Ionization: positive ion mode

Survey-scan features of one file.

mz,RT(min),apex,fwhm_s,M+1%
576.234,11.59,1.8e1,5,-
497.303,11.60,5.2e1,7,-
619.254,11.60,4.6e1,7,-
571.237,11.60,3.2e1,9,-
287.623,11.60,3.1e1,5,-
570.244,11.61,2.4e1,4,-
262.230,11.61,2.0e1,5,-
569.221,11.62,5.5e1,4,-
580.286,11.62,5.1e1,4,-
112.516,11.62,2.5e1,4,-
243.208,11.63,1.9e1,6,-
568.227,11.64,6.7e1,4,-
539.303,11.64,3.3e1,3,-
143.956,11.64,3.2e1,14,-
100.009,11.64,1.4e1,18,-
619.272,11.65,2.8e1,9,-
337.273,11.66,5.7e1,5,-
128.948,11.66,2.8e1,8,-
114.971,11.66,1.4e1,6,-
115.965,11.67,2.4e1,2,-
112.518,11.67,1.7e1,6,-
158.003,11.68,1.7e1,4,-
241.883,11.69,2.1e1,3,-
407.175,11.69,1.2e1,3,-
169.977,11.69,1.2e1,5,-
130.967,11.70,2.5e1,10,-
521.353,11.71,1.3e1,6,-
101.067,11.74,1.6e1,6,-
157.083,11.75,1.9e1,20,-
112.512,11.75,1.2e1,5,-
523.276,11.75,5.0e1,7,-
139.989,11.76,5.1e1,12,-
223.988,11.76,1.3e1,8,-
350.156,11.76,1.2e1,4,-
143.960,11.78,4.4e1,16,-
1102.804,11.80,1.8e1,4,-
112.517,11.80,1.3e1,6,-
454.298,11.80,4.1e1,4,-
145.953,11.80,2.4e1,6,-
1103.058,11.80,1.7e1,5,-
111.977,11.80,1.2e1,3,-
186.959,11.81,4.6e1,6,-
128.951,11.81,4.5e1,15,-
140.997,11.82,3.1e1,13,-
117.959,11.84,1.8e1,9,-
529.252,11.85,5.8e1,3,-
1103.310,11.85,1.5e1,4,99
507.266,11.86,6.3e1,10,31
336.260,11.86,3.0e1,5,-
465.256,11.86,1.7e1,5,-
471.242,11.86,6.2e1,7,-
523.273,11.86,4.3e1,3,-
529.246,11.87,5.8e1,6,32
138.971,11.89,1.5e1,8,-
100.010,11.90,1.6e1,9,-
140.992,11.91,2.5e1,5,-
140.956,11.93,1.3e1,3,-
279.100,11.93,1.1e1,5,-
112.961,11.97,1.4e1,10,-
117.962,11.97,1.1e1,2,-
140.996,11.97,2.3e1,4,-
145.949,11.97,1.8e1,6,-
241.881,11.98,2.6e1,6,-
142.987,11.98,1.1e1,6,-
186.961,11.99,4.5e1,7,-
112.514,11.99,1.8e1,6,-
157.085,11.99,1.7e1,4,-
159.964,11.99,1.2e1,5,-
327.251,12.00,1.4e1,4,-
433.230,12.00,1.3e1,4,-
130.962,12.01,2.3e1,7,-
572.432,12.01,1.6e1,6,-
100.009,12.02,1.9e1,11,-
485.394,12.02,1.3e1,8,-
269.203,12.02,2.4e1,5,-
322.294,12.02,1.8e1,6,-
440.357,12.03,5.5e1,4,-
489.333,12.03,4.9e1,3,37
291.255,12.03,3.3e1,7,-
402.284,12.04,4.3e1,8,-
379.307,12.05,5.0e1,3,-
241.885,12.05,2.8e1,7,-
396.330,12.06,3.4e1,6,-
243.885,12.06,1.7e1,10,-
379.300,12.07,5.8e1,7,-
113.963,12.07,5.2e1,42,-
423.328,12.07,2.5e1,4,-
112.517,12.07,2.5e1,10,-
446.308,12.08,2.2e1,3,-
143.956,12.09,3.6e1,4,-
459.324,12.09,2.5e1,6,-
380.327,12.10,2.9e1,4,-
358.267,12.12,3.0e1,3,-
153.956,12.13,1.1e1,6,-
101.069,12.13,1.8e1,6,-
415.299,12.14,3.7e1,11,-
113.966,12.15,4.5e1,5,-
140.992,12.15,2.6e1,10,-
597.297,12.17,5.7e1,5,-
619.273,12.17,3.8e1,4,-
115.963,12.17,3.0e1,16,-
518.317,12.18,5.2e1,4,-
113.015,12.18,2.3e1,12,-
650.209,12.18,1.3e1,7,-
145.956,12.19,1.1e1,3,-
580.288,12.19,3.7e1,8,-
598.282,12.20,2.1e1,4,-
110.518,12.21,1.1e1,4,-
361.238,12.22,2.3e1,3,-
159.966,12.22,1.2e1,5,-
140.996,12.24,2.5e1,7,-
349.288,12.24,1.4e1,9,-
186.965,12.25,4.3e1,3,-
223.984,12.25,1.7e1,5,-
165.980,12.26,2.4e1,15,-
117.961,12.26,1.6e1,8,-
130.964,12.27,1.8e1,14,-
243.882,12.27,1.7e1,6,-
154.970,12.28,2.6e1,3,-
113.012,12.28,1.9e1,6,-
143.958,12.30,5.2e1,15,-
140.952,12.30,1.8e1,9,-
110.017,12.30,3.8e1,51,-
138.972,12.30,1.2e1,9,-
142.990,12.31,1.2e1,4,-
141.960,12.32,5.6e1,10,-
111.519,12.32,3.7e1,53,-
128.951,12.32,2.8e1,11,-
101.505,12.32,1.3e1,10,-
327.241,12.36,1.4e1,4,-
113.965,12.39,4.1e1,9,-
113.012,12.39,2.6e1,3,-
223.989,12.39,1.9e1,7,-
243.889,12.41,2.1e1,6,-
144.979,12.41,1.5e1,4,-
335.255,12.41,1.5e1,3,-
113.016,12.43,1.9e1,4,-
138.971,12.45,1.3e1,4,-
130.963,12.46,1.6e1,5,-
184.985,12.46,5.2e1,25,-
480.304,12.47,6.3e1,7,-
140.995,12.47,2.8e1,6,-
112.517,12.47,2.4e1,16,-
143.961,12.48,4.1e1,3,-
141.960,12.49,5.3e1,11,-
140.951,12.50,1.7e1,2,-
149.985,12.50,1.3e1,3,-
256.907,12.50,1.1e1,7,-
158.964,12.52,4.9e1,4,-
165.985,12.52,2.5e1,11,-
154.965,12.54,2.6e1,5,-
241.887,12.55,2.3e1,5,-
186.965,12.56,4.7e1,3,-
113.962,12.56,4.1e1,16,-
157.083,12.56,2.2e1,5,-
223.988,12.57,2.6e1,6,-
130.965,12.57,1.5e1,7,-
158.962,12.57,5.7e1,30,-
149.022,12.58,3.9e1,7,-
128.950,12.58,3.0e1,4,-
149.025,12.59,3.3e1,3,-
140.996,12.60,2.7e1,3,-
241.884,12.61,2.8e1,4,-
301.141,12.62,4.9e1,5,-
243.882,12.62,2.7e1,7,-
142.994,12.63,1.2e1,4,-
115.963,12.65,3.5e1,13,-
101.069,12.66,1.3e1,5,-
141.963,12.67,6.0e1,2,-
100.010,12.67,1.8e1,8,-
139.988,12.69,5.6e1,5,-
142.985,12.70,2.1e1,4,-
108.962,12.70,1.1e1,9,-
429.316,12.72,2.6e1,4,-
241.887,12.73,3.5e1,4,-
115.961,12.73,2.6e1,13,-
137.967,12.73,1.8e1,4,-
473.341,12.74,2.7e1,11,-
407.321,12.74,1.1e1,3,-
111.519,12.74,4.4e1,19,-
145.958,12.76,2.1e1,3,-
429.317,12.77,3.4e1,4,-
140.997,12.77,2.4e1,5,-
113.964,12.79,4.2e1,15,-
241.880,12.79,2.9e1,4,-
144.983,12.79,1.1e1,3,-
137.963,12.80,1.5e1,6,-
149.984,12.80,1.2e1,5,-
178.988,12.81,1.3e1,6,-
143.960,12.82,5.4e1,12,-
186.968,12.82,3.7e1,5,-
563.191,12.82,1.5e1,7,-
184.981,12.83,4.8e1,8,-
145.952,12.83,2.8e1,5,-
165.985,12.83,2.2e1,9,-
335.250,12.84,2.4e1,6,-
125.961,12.84,1.2e1,4,-
429.309,12.85,3.5e1,6,-
509.283,12.85,3.4e1,3,-
385.289,12.86,3.2e1,10,-
100.010,12.86,2.9e1,7,-
142.991,12.87,1.8e1,4,-
157.998,12.87,1.3e1,5,-
182.966,12.88,4.5e1,5,-
531.270,12.88,4.5e1,5,35
531.259,12.89,4.0e1,5,-
111.519,12.90,4.3e1,9,-
112.516,12.91,3.7e1,14,-
154.968,12.92,2.7e1,7,-
117.959,12.92,1.8e1,12,-
115.966,12.93,3.2e1,6,-
184.980,12.95,4.5e1,7,-
241.883,12.95,2.8e1,12,-
565.211,12.95,1.2e1,3,-
184.985,12.96,5.5e1,22,-
429.317,12.96,2.1e1,5,-
125.966,12.97,1.7e1,7,-
112.512,12.98,2.3e1,7,-
140.996,12.99,3.2e1,7,-
546.317,12.99,2.5e1,5,-
178.986,12.99,1.6e1,11,-
101.010,13.00,1.2e1,16,-
111.517,13.01,4.0e1,21,-
660.353,13.01,1.8e1,3,-
873.514,13.01,5.0e1,4,-
896.496,13.02,4.1e1,3,-
549.403,13.02,3.4e1,11,-
659.350,13.03,3.2e1,8,-
588.367,13.03,2.4e1,7,-
874.504,13.04,2.4e1,6,-
101.072,13.04,1.3e1,5,-
711.463,13.05,5.1e1,12,-
186.967,13.05,4.2e1,4,-
141.980,13.05,2.8e1,3,-
128.951,13.05,2.0e1,11,-
137.964,13.06,1.4e1,3,-
111.981,13.06,1.1e1,5,-
466.709,13.07,1.1e1,3,-
182.963,13.08,5.1e1,11,-
142.993,13.08,1.5e1,4,-
110.019,13.09,2.5e1,6,-
101.068,13.09,1.8e1,20,-
284.909,13.09,1.4e1,7,-
873.509,13.10,3.9e1,5,-
186.972,13.10,3.8e1,5,-
141.985,13.10,3.2e1,5,-
113.014,13.11,2.9e1,54,-
926.420,13.12,1.5e1,4,-
313.902,13.12,1.3e1,8,-
693.455,13.12,1.3e1,6,-
531.395,13.12,7.1e1,6,-
712.466,13.12,1.9e1,7,-
465.211,13.13,4.0e1,13,-
145.954,13.13,2.6e1,4,-
113.964,13.14,3.8e1,11,-
341.263,13.15,3.0e1,5,-
154.965,13.15,3.0e1,6,-
158.958,13.15,2.7e1,4,-
157.080,13.15,2.0e1,10,-
184.983,13.16,5.9e1,10,-
341.271,13.16,2.5e1,4,-
112.515,13.17,2.8e1,10,-
245.877,13.17,1.4e1,11,-
130.962,13.17,1.4e1,10,-
125.967,13.17,1.3e1,4,-
195.985,13.17,1.1e1,4,-
165.984,13.17,2.7e1,10,-
223.988,13.18,2.9e1,7,-
243.887,13.18,2.4e1,2,29
112.519,13.18,2.3e1,4,-
100.012,13.19,1.9e1,4,-
145.957,13.20,2.5e1,4,-
140.994,13.21,3.7e1,12,-
111.520,13.23,4.2e1,13,-
140.992,13.24,4.2e1,9,-
223.989,13.25,3.8e1,3,-
182.963,13.26,5.9e1,34,-
154.969,13.26,3.1e1,8,-
143.959,13.27,5.8e1,29,-
115.963,13.28,3.5e1,29,-
142.985,13.28,1.6e1,11,-
157.085,13.28,2.4e1,4,-
117.959,13.28,1.2e1,8,-
128.948,13.29,1.7e1,5,-
313.906,13.30,1.5e1,5,-
125.972,13.30,1.1e1,4,-
101.506,13.31,1.3e1,4,-
137.966,13.32,1.6e1,6,-
113.965,13.33,3.5e1,15,-
125.964,13.34,1.6e1,4,-
241.885,13.34,3.0e1,9,-
178.989,13.34,1.3e1,8,-
243.886,13.35,2.9e1,6,-
128.952,13.35,1.4e1,7,-
158.963,13.36,3.0e1,11,-
353.269,13.38,5.6e1,4,31
110.014,13.38,2.5e1,7,-
157.082,13.39,1.9e1,6,-
245.878,13.39,1.7e1,4,-
138.972,13.39,1.9e1,4,-
128.947,13.40,1.7e1,8,-
616.404,13.43,1.1e1,7,-
100.008,13.44,2.1e1,18,-
143.957,13.45,6.5e1,6,-
510.276,13.45,2.3e1,7,-
633.414,13.45,1.6e1,5,-
473.260,13.45,6.4e1,5,-
145.951,13.45,3.1e1,3,-
337.271,13.46,5.8e1,12,-
113.014,13.46,2.6e1,7,-
509.284,13.47,6.6e1,3,-
186.973,13.47,3.7e1,4,-
140.996,13.47,3.2e1,5,-
140.951,13.47,2.0e1,18,-
487.335,13.47,1.9e1,6,-
531.268,13.48,6.0e1,6,-
604.215,13.48,1.2e1,6,-
506.254,13.50,5.9e1,6,-
302.976,13.50,4.3e1,9,-
578.187,13.50,2.5e1,4,-
184.983,13.51,6.2e1,15,-
113.961,13.51,2.5e1,11,-
101.072,13.51,2.4e1,6,-
110.017,13.52,3.4e1,28,-
290.610,13.52,2.8e1,5,-
466.259,13.53,2.8e1,3,-
615.400,13.53,2.7e1,17,-
540.185,13.54,2.5e1,6,-
144.981,13.54,1.6e1,7,-
425.205,13.54,1.5e1,3,-
541.184,13.55,3.6e1,8,-
290.603,13.56,1.7e1,4,-
639.087,13.56,1.2e1,4,-
312.258,13.56,7.2e1,7,-
100.009,13.57,1.9e1,14,-
341.254,13.57,1.5e1,2,-
270.595,13.57,1.3e1,4,-
140.989,13.58,3.6e1,6,-
537.197,13.58,2.0e1,4,-
223.989,13.60,3.3e1,12,-
111.518,13.61,5.4e1,34,-
313.904,13.61,1.2e1,4,-
241.883,13.61,2.6e1,11,-
243.884,13.63,4.4e1,14,-
245.883,13.63,1.6e1,3,-
141.980,13.64,3.5e1,5,-
186.974,13.65,3.9e1,7,-
165.983,13.66,2.2e1,5,-
341.266,13.67,1.2e1,3,-
140.993,13.67,4.8e1,17,-
157.087,13.67,1.8e1,6,-
184.984,13.69,6.9e1,14,-
487.345,13.69,1.2e1,2,-
399.308,13.69,1.2e1,6,-
158.963,13.71,2.8e1,4,-
100.011,13.72,2.1e1,7,-
101.005,13.72,1.1e1,14,-
101.068,13.72,2.1e1,10,-
182.958,13.73,5.3e1,3,-
552.532,13.73,1.2e1,3,-
117.958,13.74,1.2e1,3,-
399.301,13.76,1.8e1,5,-
165.990,13.77,1.9e1,5,-
101.505,13.77,1.5e1,17,-
182.963,13.78,5.7e1,8,-
101.072,13.78,1.8e1,4,-
100.011,13.78,1.5e1,5,-
524.364,13.80,6.0e1,6,-
223.985,13.80,3.5e1,11,-
165.985,13.80,2.7e1,5,-
113.962,13.80,2.5e1,3,-
115.962,13.81,2.7e1,11,-
142.991,13.81,2.0e1,6,-
517.380,13.81,1.2e1,4,-
473.337,13.85,1.2e1,4,-
438.407,13.85,1.1e1,4,-
580.565,13.86,1.3e1,4,-
145.952,13.87,2.6e1,5,-
751.508,13.87,1.8e1,4,-
663.447,13.87,1.2e1,3,-
223.990,13.88,2.9e1,6,-
241.885,13.88,2.8e1,12,-
619.447,13.88,1.2e1,4,-
707.482,13.89,1.8e1,4,-
464.412,13.89,1.6e1,4,-
424.387,13.89,1.1e1,4,-
186.973,13.90,4.3e1,5,-
578.544,13.90,1.7e1,6,-
154.966,13.92,2.7e1,7,-
548.510,13.92,1.2e1,5,-
182.963,13.94,6.2e1,9,-
140.992,13.94,5.1e1,21,-
531.384,13.94,1.3e1,5,-
113.013,13.94,3.5e1,45,-
125.966,13.95,1.6e1,2,-
355.271,13.95,1.2e1,5,-
100.012,13.96,2.4e1,11,-
117.959,13.96,1.6e1,7,-
578.566,13.97,1.4e1,5,-
594.580,13.97,1.3e1,4,-
